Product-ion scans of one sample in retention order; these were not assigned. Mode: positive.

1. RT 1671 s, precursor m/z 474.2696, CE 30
{58.0334 = 43, 72.0873 = 39, 74.0965 = 50, 88.1122 = 100, 265.0584 = 44}

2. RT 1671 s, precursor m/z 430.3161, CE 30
{88.1121 = 100, 117.1304 = 30, 293.9595 = 31, 350.7061 = 31}

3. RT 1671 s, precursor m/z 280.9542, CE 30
{68.8831 = 17, 85.0652 = 16, 104.9920 = 100, 125.0116 = 17, 242.1265 = 19}

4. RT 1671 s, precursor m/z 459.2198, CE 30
{59.0603 = 100, 73.8904 = 49, 74.9197 = 50, 132.8396 = 46, 157.8814 = 47, 250.9529 = 53}

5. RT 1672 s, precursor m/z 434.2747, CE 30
{59.0600 = 47, 74.0963 = 89, 88.1124 = 100, 169.0855 = 60}

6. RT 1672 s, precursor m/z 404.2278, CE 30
{88.1118 = 100, 95.1131 = 40, 97.0648 = 49, 99.0438 = 58, 361.7207 = 48}

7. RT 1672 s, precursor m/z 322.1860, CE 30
{62.6278 = 89, 86.2512 = 100, 262.9132 = 95}

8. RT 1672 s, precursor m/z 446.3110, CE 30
{88.1120 = 100, 344.0845 = 29, 369.2938 = 24, 390.2603 = 27}

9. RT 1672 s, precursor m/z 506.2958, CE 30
{55.2689 = 35, 58.0845 = 36, 78.8105 = 44, 87.6052 = 36, 88.1120 = 100, 99.0439 = 46, 112.7250 = 43, 126.6456 = 43, 159.4456 = 34, 232.2983 = 41}

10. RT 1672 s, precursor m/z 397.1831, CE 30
{56.4194 = 93, 187.4976 = 89, 272.6639 = 99, 280.6158 = 96, 294.3669 = 93, 354.4101 = 100}

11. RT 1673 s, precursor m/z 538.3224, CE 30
{63.1753 = 100, 67.6569 = 94, 68.0363 = 99, 71.2168 = 94, 127.1837 = 95, 149.4638 = 92}

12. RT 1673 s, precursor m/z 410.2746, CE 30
{54.1373 = 83, 57.9464 = 87, 64.6845 = 91, 89.6399 = 91, 159.1058 = 81, 242.4487 = 100, 371.2332 = 87}

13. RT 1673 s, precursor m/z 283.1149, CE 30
{91.0945 = 40, 104.9923 = 100, 209.0786 = 42, 283.1161 = 47}

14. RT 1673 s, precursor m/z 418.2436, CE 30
{74.0962 = 53, 88.1120 = 100, 101.0599 = 82, 106.0162 = 39, 174.8994 = 46}

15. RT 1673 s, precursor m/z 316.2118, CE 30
{88.1117 = 81, 98.9749 = 92, 105.0287 = 67, 111.0437 = 100}

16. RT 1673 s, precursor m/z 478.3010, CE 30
{53.0800 = 54, 58.9404 = 69, 88.1117 = 57, 95.0868 = 56, 99.0443 = 100, 101.0595 = 60, 256.7803 = 62, 293.6870 = 56}

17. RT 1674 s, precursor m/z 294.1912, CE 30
{55.0530 = 86, 60.5658 = 90, 82.3086 = 89, 91.1939 = 100, 102.5540 = 90, 108.2132 = 93, 187.9739 = 96}

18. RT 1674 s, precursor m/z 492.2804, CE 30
{72.0119 = 56, 88.1117 = 100, 97.0645 = 53, 275.8745 = 59, 343.0661 = 56}

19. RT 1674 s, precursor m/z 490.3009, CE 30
{88.1120 = 100, 99.0434 = 32, 107.9555 = 35, 142.0169 = 30, 179.7806 = 27}

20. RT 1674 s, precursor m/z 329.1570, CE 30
{80.1713 = 80, 143.4253 = 78, 146.5185 = 85, 230.0024 = 100, 246.2187 = 88}

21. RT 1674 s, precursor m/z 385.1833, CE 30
{88.1121 = 100, 98.1352 = 35, 109.0647 = 59, 123.0414 = 45, 139.0741 = 42, 301.2126 = 38}

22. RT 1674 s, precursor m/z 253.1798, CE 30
{57.3969 = 93, 61.8651 = 100, 92.8461 = 83, 127.3634 = 76, 132.4848 = 87, 179.3295 = 79, 184.0744 = 91, 224.6755 = 82, 228.1145 = 91}

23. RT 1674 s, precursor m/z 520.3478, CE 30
{59.0604 = 65, 88.1120 = 81, 99.0445 = 100, 215.1173 = 68, 286.1234 = 63, 319.9959 = 65, 338.3937 = 64}

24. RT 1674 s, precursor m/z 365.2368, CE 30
{59.0603 = 100, 70.1381 = 66, 83.0789 = 59, 123.0808 = 89}

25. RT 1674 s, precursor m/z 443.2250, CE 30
{58.8367 = 86, 59.0606 = 85, 68.0388 = 77, 83.2255 = 86, 93.3583 = 87, 121.2829 = 100, 138.9737 = 90}

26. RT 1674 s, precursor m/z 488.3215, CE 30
{64.9833 = 68, 84.8830 = 72, 88.1122 = 90, 102.1275 = 100, 123.0796 = 92, 299.0034 = 63}

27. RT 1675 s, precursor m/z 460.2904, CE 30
{57.0616 = 73, 88.1127 = 90, 102.1279 = 84, 119.0853 = 100}

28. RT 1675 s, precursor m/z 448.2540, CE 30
{74.0963 = 29, 88.1123 = 100, 164.6402 = 26, 379.3037 = 26}

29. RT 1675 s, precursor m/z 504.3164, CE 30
{88.1121 = 100, 95.9377 = 36, 119.9999 = 32, 123.0799 = 56, 228.0693 = 33, 261.0128 = 35, 372.2570 = 35, 428.2282 = 36, 446.4495 = 36, 472.0800 = 41}

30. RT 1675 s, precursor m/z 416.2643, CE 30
{74.0963 = 54, 88.1118 = 100, 96.0238 = 34, 224.7700 = 37, 340.0979 = 39}

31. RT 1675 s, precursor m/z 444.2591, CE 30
{88.1119 = 100, 97.0641 = 64, 110.0363 = 62, 123.0813 = 59, 378.9442 = 59}

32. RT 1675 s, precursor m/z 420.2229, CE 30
{88.1121 = 73, 99.0444 = 100, 102.1279 = 82, 123.0803 = 82, 202.9058 = 63}

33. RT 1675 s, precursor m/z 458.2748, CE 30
{66.7700 = 44, 68.2355 = 49, 69.4413 = 47, 76.8590 = 45, 83.8237 = 48, 88.1118 = 100, 127.8239 = 46, 194.1874 = 47, 218.3449 = 44, 219.3288 = 48}

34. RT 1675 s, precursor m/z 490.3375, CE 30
{59.0603 = 62, 88.1121 = 100, 90.9002 = 31, 99.0440 = 34}

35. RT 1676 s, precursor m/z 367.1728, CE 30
{62.9156 = 81, 64.9648 = 100, 83.0114 = 85, 238.8574 = 81, 270.1120 = 98, 277.0887 = 93, 364.6533 = 96}

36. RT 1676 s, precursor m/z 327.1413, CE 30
{62.5055 = 85, 84.5774 = 79, 151.7402 = 100, 183.2685 = 77}

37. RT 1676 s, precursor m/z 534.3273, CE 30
{59.0604 = 100, 115.0748 = 97, 330.3286 = 78, 337.4077 = 74, 444.4859 = 75}

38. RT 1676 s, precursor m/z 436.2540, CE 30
{71.5658 = 81, 74.0965 = 66, 99.0443 = 100, 423.7456 = 71}

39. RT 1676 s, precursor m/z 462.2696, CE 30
{88.1125 = 92, 97.0645 = 100, 99.0440 = 85, 102.1279 = 76, 142.9361 = 61, 167.9347 = 58, 169.0859 = 87}

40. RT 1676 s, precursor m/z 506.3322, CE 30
{88.1120 = 100, 90.8672 = 49, 97.0645 = 73, 99.0438 = 49, 113.0593 = 71, 123.0805 = 62, 233.0323 = 47, 329.9455 = 43}

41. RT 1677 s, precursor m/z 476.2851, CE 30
{59.0605 = 77, 74.0964 = 98, 86.9326 = 92, 99.0437 = 100}

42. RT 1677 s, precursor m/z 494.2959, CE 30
{56.9409 = 72, 101.9854 = 78, 247.0889 = 78, 315.6669 = 100, 423.2961 = 91}

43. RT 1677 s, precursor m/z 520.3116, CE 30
{59.0602 = 72, 67.0998 = 65, 67.9795 = 52, 88.1120 = 100, 130.8652 = 60, 160.2036 = 63, 411.3976 = 65, 462.1524 = 55, 478.1294 = 58}

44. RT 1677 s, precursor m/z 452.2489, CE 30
{51.7331 = 80, 54.8316 = 99, 58.7874 = 82, 74.0617 = 88, 88.1121 = 96, 102.7939 = 86, 152.4420 = 97, 186.9453 = 100, 210.4622 = 79}

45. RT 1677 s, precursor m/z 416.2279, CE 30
{51.5321 = 38, 63.5979 = 38, 88.1122 = 100, 109.2054 = 34, 153.1899 = 37, 197.0928 = 36}

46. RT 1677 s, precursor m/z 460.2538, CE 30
{52.0427 = 40, 67.0580 = 41, 88.1119 = 100, 142.9491 = 46, 286.8027 = 45, 389.4597 = 41}

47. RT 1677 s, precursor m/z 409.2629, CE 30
{84.2118 = 100, 189.7357 = 94, 206.0400 = 83, 375.7118 = 81}

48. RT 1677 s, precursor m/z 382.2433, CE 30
{94.8919 = 100, 104.9875 = 98, 110.1052 = 84, 171.0445 = 83, 191.8810 = 93}

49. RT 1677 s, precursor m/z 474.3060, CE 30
{50.7122 = 44, 60.5176 = 43, 64.5603 = 45, 74.0964 = 65, 88.1121 = 100, 92.1624 = 47}

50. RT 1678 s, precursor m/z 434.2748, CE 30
{59.0604 = 47, 74.0961 = 54, 88.1120 = 100, 97.0648 = 76, 99.0441 = 59, 113.0606 = 39, 169.0854 = 45, 200.1479 = 37, 240.1158 = 35, 285.7217 = 37}

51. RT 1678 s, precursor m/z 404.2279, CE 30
{54.2878 = 28, 55.4096 = 28, 88.1122 = 100, 97.0650 = 51, 113.0592 = 29, 150.3671 = 25}

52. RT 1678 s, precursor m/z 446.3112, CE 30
{59.0605 = 51, 63.9428 = 36, 88.1120 = 100, 136.9085 = 36, 188.9433 = 44, 189.8188 = 34, 403.2603 = 33}

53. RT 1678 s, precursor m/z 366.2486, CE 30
{83.0393 = 83, 90.5021 = 75, 108.8279 = 77, 199.5186 = 79, 231.4897 = 78, 255.3471 = 75, 284.9778 = 100, 338.1815 = 84}

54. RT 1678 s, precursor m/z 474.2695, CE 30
{59.0602 = 63, 88.1121 = 100, 97.0647 = 49, 238.1385 = 53}

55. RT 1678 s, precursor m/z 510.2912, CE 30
{156.0552 = 100, 181.1231 = 92, 246.8006 = 84, 308.7510 = 92}

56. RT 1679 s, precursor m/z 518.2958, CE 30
{88.1120 = 100, 165.8799 = 67, 282.8910 = 84, 309.0710 = 74, 463.5030 = 83}

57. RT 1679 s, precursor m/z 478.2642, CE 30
{88.1120 = 100, 97.0650 = 68, 113.0596 = 67, 115.0744 = 80, 152.0201 = 63, 315.2383 = 60}

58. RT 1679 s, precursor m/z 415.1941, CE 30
{55.6497 = 39, 72.8914 = 44, 82.8746 = 36, 105.6569 = 38, 119.0857 = 100}

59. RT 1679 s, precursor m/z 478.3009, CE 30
{59.0602 = 78, 79.9114 = 79, 88.1117 = 100, 152.1479 = 69}

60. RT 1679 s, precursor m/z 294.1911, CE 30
{60.4494 = 86, 61.5509 = 100, 65.7773 = 100, 111.4419 = 86, 157.3767 = 87, 219.1322 = 100}

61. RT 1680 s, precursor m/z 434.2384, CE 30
{59.0603 = 44, 74.0962 = 75, 88.1119 = 100, 107.0862 = 62, 169.0869 = 44}

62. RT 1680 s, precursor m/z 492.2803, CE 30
{59.0607 = 56, 74.0962 = 71, 88.1120 = 74, 91.9784 = 52, 97.0647 = 100, 380.0265 = 46}

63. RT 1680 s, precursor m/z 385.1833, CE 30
{55.0781 = 56, 75.0868 = 48, 88.1119 = 100, 95.9662 = 48, 97.0648 = 79, 102.1289 = 50, 123.0410 = 61, 165.1953 = 56, 246.1495 = 52, 335.6518 = 47}

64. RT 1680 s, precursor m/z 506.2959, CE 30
{63.9770 = 48, 88.1120 = 100, 88.1189 = 54, 97.0649 = 91, 99.0443 = 55, 131.8743 = 45}

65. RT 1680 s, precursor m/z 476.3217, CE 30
{59.0606 = 86, 88.1120 = 100, 164.0204 = 56, 344.2225 = 58, 444.2831 = 70}

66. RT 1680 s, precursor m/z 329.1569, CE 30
{52.4891 = 78, 60.3771 = 66, 101.7238 = 70, 237.6488 = 76, 329.1562 = 100}

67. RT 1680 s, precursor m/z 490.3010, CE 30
{59.0607 = 100, 60.9071 = 67, 62.0641 = 71, 88.1118 = 87, 97.0648 = 72, 117.9252 = 69, 155.1717 = 74, 195.8739 = 67, 215.2242 = 90}

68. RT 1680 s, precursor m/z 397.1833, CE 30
{129.4077 = 82, 133.4302 = 100, 140.3136 = 88, 212.7319 = 84, 278.2436 = 84, 358.3151 = 80}

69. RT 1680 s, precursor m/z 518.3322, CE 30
{63.3232 = 64, 81.2715 = 61, 92.7195 = 58, 94.6683 = 62, 99.0440 = 100, 129.5482 = 70}

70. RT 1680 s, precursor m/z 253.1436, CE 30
{61.9842 = 55, 65.0457 = 61, 103.9552 = 61, 253.1421 = 100}

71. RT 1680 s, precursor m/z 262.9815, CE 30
{72.0523 = 25, 104.9922 = 100, 132.5990 = 26, 144.2733 = 25, 209.5971 = 20, 241.5921 = 26}

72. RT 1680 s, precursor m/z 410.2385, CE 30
{57.6830 = 86, 64.7515 = 97, 84.8906 = 96, 85.3667 = 94, 119.5301 = 95, 120.0753 = 96, 120.3748 = 100, 163.2145 = 93}

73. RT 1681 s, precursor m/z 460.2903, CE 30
{59.0606 = 49, 59.9543 = 45, 88.1120 = 100, 106.9857 = 46, 119.0855 = 74, 225.2117 = 57, 309.6899 = 50, 340.6891 = 48}

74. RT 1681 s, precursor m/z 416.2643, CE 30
{62.0938 = 40, 88.1120 = 100, 154.0894 = 36, 193.8079 = 42}

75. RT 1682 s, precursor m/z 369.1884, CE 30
{65.1168 = 84, 80.4946 = 92, 137.4179 = 100, 204.8162 = 88}

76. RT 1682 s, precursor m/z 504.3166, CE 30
{88.1118 = 100, 145.8310 = 47, 222.0668 = 54, 228.8531 = 52, 354.1983 = 50, 354.7531 = 55}

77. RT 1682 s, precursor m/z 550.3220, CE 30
{64.8463 = 72, 67.8675 = 69, 73.4048 = 64, 123.0802 = 100, 179.5094 = 60, 283.8050 = 68, 510.3272 = 70}

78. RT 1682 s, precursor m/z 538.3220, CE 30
{64.0816 = 79, 66.5277 = 86, 74.5429 = 76, 82.8990 = 87, 86.8059 = 100}

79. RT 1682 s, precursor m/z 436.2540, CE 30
{74.0963 = 100, 85.8705 = 81, 97.1219 = 92, 196.7726 = 87, 403.4957 = 96}

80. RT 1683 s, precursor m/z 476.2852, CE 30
{88.1121 = 100, 123.0808 = 82, 152.0404 = 53, 292.3527 = 60, 309.0462 = 62}

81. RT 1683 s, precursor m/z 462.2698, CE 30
{60.9101 = 50, 88.1121 = 100, 97.0642 = 73, 99.0437 = 50, 115.0754 = 59, 123.0808 = 75, 168.1648 = 52, 232.7338 = 44}

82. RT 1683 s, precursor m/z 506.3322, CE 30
{88.1120 = 100, 99.0440 = 68, 99.8939 = 48, 216.9653 = 51, 224.9541 = 58, 358.0089 = 59}

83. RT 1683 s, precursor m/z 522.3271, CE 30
{88.1120 = 96, 99.0442 = 97, 112.9370 = 87, 281.2270 = 100}

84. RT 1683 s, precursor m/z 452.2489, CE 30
{51.6930 = 95, 71.8001 = 94, 183.2352 = 89, 221.6954 = 92, 294.9618 = 100}

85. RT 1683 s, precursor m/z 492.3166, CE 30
{53.2443 = 58, 59.0604 = 74, 74.0964 = 100, 85.5989 = 60, 97.0643 = 71, 101.3236 = 70, 133.3008 = 70, 158.7500 = 61, 160.3571 = 73}

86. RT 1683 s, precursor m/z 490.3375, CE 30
{59.0602 = 46, 63.0032 = 48, 76.0019 = 44, 88.1120 = 100, 99.0441 = 67, 179.2291 = 40, 329.2556 = 45, 376.1119 = 52}

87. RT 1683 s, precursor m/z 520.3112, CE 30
{88.1118 = 100, 102.1277 = 36, 272.1115 = 43, 305.2445 = 38, 444.7005 = 37}

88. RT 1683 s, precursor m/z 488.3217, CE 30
{68.7273 = 45, 71.4512 = 41, 88.1120 = 100, 99.0434 = 46, 189.4829 = 45, 225.5949 = 45}

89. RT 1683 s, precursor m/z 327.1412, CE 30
{53.6681 = 96, 108.4760 = 100, 142.0707 = 97, 280.2525 = 100}

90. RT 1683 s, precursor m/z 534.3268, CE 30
{60.8965 = 83, 77.4413 = 83, 97.0650 = 100, 130.2552 = 78, 142.5469 = 81}

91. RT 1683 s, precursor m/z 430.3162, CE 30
{59.7669 = 34, 64.5497 = 33, 88.1120 = 100, 95.3821 = 35, 102.2708 = 44, 117.9896 = 35, 153.9466 = 33, 371.5411 = 39}

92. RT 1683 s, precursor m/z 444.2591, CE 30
{55.5249 = 52, 56.2422 = 51, 63.7754 = 47, 88.1118 = 100, 99.8818 = 48, 134.7811 = 47, 140.4361 = 56, 163.6686 = 50, 248.2483 = 50, 428.6133 = 54}

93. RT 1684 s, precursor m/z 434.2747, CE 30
{59.0602 = 37, 74.0964 = 95, 88.1120 = 100, 309.8680 = 32}

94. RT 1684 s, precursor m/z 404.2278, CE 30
{74.0964 = 66, 88.1121 = 100, 99.0444 = 46, 115.0755 = 50}

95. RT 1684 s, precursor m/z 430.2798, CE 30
{57.9024 = 39, 88.1119 = 100, 102.1273 = 45, 201.0416 = 42, 294.7076 = 42}

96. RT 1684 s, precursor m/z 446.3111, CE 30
{76.0288 = 29, 76.9434 = 31, 88.1120 = 100, 123.0961 = 29, 218.2169 = 33}

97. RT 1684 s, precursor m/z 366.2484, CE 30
{54.8106 = 79, 61.5782 = 88, 97.2242 = 81, 112.2438 = 79, 140.4216 = 82, 277.9435 = 90, 282.0589 = 84, 297.6906 = 100}

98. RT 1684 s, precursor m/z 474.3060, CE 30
{74.0964 = 61, 88.1120 = 100, 145.1211 = 40, 181.0323 = 53}

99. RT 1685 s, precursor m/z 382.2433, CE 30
{51.8217 = 92, 58.3086 = 92, 74.6714 = 91, 96.2270 = 100, 117.2932 = 87, 234.1205 = 95}

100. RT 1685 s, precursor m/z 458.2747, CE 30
{88.1121 = 100, 133.3301 = 48, 134.9412 = 48, 446.7551 = 49}

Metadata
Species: Caenorhabditis elegans
Instrument: Thermo Orbitrap ID-X Tribrid
Study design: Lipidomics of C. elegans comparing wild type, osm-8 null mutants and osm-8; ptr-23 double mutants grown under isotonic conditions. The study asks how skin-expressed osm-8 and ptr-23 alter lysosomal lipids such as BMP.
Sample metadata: time: day 1 adult; medium: NGM plates with OP50, 51 mM NaCl; material: whole worms (day 1 adults); genotype: osm-8(dr170) mutant; method: positive mode lipidomics, C18
Dataset: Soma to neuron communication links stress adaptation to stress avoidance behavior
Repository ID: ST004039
